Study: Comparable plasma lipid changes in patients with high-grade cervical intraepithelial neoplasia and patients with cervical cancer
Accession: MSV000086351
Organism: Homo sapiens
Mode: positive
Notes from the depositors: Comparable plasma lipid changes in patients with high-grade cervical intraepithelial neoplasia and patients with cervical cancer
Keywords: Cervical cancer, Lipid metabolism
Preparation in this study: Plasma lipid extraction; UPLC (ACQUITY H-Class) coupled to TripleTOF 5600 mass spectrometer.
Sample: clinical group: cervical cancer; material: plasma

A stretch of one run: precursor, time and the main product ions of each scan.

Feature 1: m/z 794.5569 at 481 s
strong (>30%): 794.5475 794.5594
weak (<5%): 184.0652 698.2170 707.4727 712.7173 732.7686 732.8642 733.8054 734.9272

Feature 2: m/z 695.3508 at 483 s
strong (>30%): 695.3493
medium (5-30%): 665.2178
weak (<5%): 58.8888 608.0365 632.9603 633.0100 633.2055 643.2462 644.1962 651.2764

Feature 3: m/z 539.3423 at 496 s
strong (>30%): 539.3354 539.3420 539.3486
medium (5-30%): 282.0562 481.2949 506.1031 522.1400

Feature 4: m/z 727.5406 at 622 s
strong (>30%): 686.4144 686.4291 686.4366 686.4477 686.4588 727.5388 727.5502
medium (5-30%): 685.4263

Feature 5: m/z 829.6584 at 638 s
strong (>30%): 771.5917 771.6035 771.6270 829.6542 829.6664
medium (5-30%): 760.6067 770.5912

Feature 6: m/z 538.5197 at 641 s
strong (>30%): 520.4880 520.5009 520.5170 520.5299 538.5217
medium (5-30%): 264.2692 283.0489

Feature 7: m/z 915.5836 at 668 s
strong (>30%): 915.5699 915.5827 915.5912
medium (5-30%): 527.2606 833.5632 838.6291 893.5415

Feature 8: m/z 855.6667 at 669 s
strong (>30%): 797.6010 797.6089 797.6169 797.6289 797.6369 855.6697

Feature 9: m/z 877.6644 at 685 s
strong (>30%): 819.5930 819.6052 819.6172 819.6254 877.6517 877.6642 877.6768
medium (5-30%): 808.5716 808.5876 819.5768

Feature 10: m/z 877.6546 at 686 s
strong (>30%): 819.5857 819.5938 819.6059 819.6180 877.6442 877.6525 877.6650
medium (5-30%): 819.5735 819.6342

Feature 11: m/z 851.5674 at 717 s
strong (>30%): 813.6220 813.6301 851.5628 851.5752
medium (5-30%): 813.6462

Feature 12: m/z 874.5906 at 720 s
strong (>30%): 874.5876
medium (5-30%): 814.4814 814.5056 874.5793

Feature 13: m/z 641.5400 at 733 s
strong (>30%): 641.5345 641.5488
medium (5-30%): 59.0645 59.0764 257.1404 266.1629 372.2314 383.3145 413.2517 581.1926

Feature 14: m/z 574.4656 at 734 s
strong (>30%): 574.4611 574.4679
medium (5-30%): 59.0385 59.0602 60.0579 279.1476 296.1839 302.1467 413.2949 557.4304

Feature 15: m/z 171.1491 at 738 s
strong (>30%): 171.1463
medium (5-30%): 72.0474 89.0697 89.0724
weak (<5%): 55.0564 59.0602

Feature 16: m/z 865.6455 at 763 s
strong (>30%): 865.6347 865.6472
medium (5-30%): 184.0749

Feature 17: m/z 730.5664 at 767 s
strong (>30%): 730.5667 730.5743
medium (5-30%): 337.2714 338.2815 589.5292 589.5669
weak (<5%): 275.2213 580.9705 594.2590 599.0631

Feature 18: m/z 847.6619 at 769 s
strong (>30%): 789.5991 789.6110 789.6229 789.6348 847.6524 847.6647 847.6730
medium (5-30%): 788.6306

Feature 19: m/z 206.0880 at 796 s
strong (>30%): 150.0202 150.0271 150.0306
medium (5-30%): 146.9180 148.0934 149.0164 149.0216 206.0852 206.0913
weak (<5%): 55.0586

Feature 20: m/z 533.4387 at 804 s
strong (>30%): 516.4000 516.4064 516.4128 516.4225 533.4363
medium (5-30%): 329.2145 330.2074 516.3936 516.4289 533.4427

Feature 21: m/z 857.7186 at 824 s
strong (>30%): 799.6258 799.6378 799.6537 799.6617 799.6738 799.6857 857.7173 857.7256

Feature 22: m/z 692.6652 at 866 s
strong (>30%): 692.6645 692.6719
medium (5-30%): 59.0612 59.0699 301.1401 414.2656 439.3837 656.5503 656.5793 657.5499

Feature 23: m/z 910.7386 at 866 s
strong (>30%): 852.6586 852.6669 852.6751 852.6917 852.6999 910.7310 910.7481

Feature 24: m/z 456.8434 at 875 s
strong (>30%): 427.3109 427.3167 427.3255 456.8383 456.8474
medium (5-30%): 421.4460 427.3459 427.8192 427.8251 440.2703

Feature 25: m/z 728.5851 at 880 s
strong (>30%): 728.5789 728.5903
medium (5-30%): 711.5673
weak (<5%): 59.0592 340.2648 668.5304 670.3472 670.5338 672.9250 684.9042

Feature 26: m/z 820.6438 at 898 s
strong (>30%): 820.6161 820.6283 820.6445 820.6606 820.6688 820.6769
medium (5-30%): 820.6040 820.6890 820.7012 820.7416

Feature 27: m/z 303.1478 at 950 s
strong (>30%): 303.1475
medium (5-30%): 81.0442 88.1113 185.1734 186.9889 216.1608 242.9948

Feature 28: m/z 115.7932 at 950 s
strong (>30%): 74.0996
medium (5-30%): 72.0812

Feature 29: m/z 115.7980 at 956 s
strong (>30%): 74.0983
weak (<5%): 72.0824

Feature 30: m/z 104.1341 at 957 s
strong (>30%): 104.1340
medium (5-30%): 59.0722 60.0470 60.0865 61.0519 61.0795 61.0861 61.0928 62.0495 72.0788
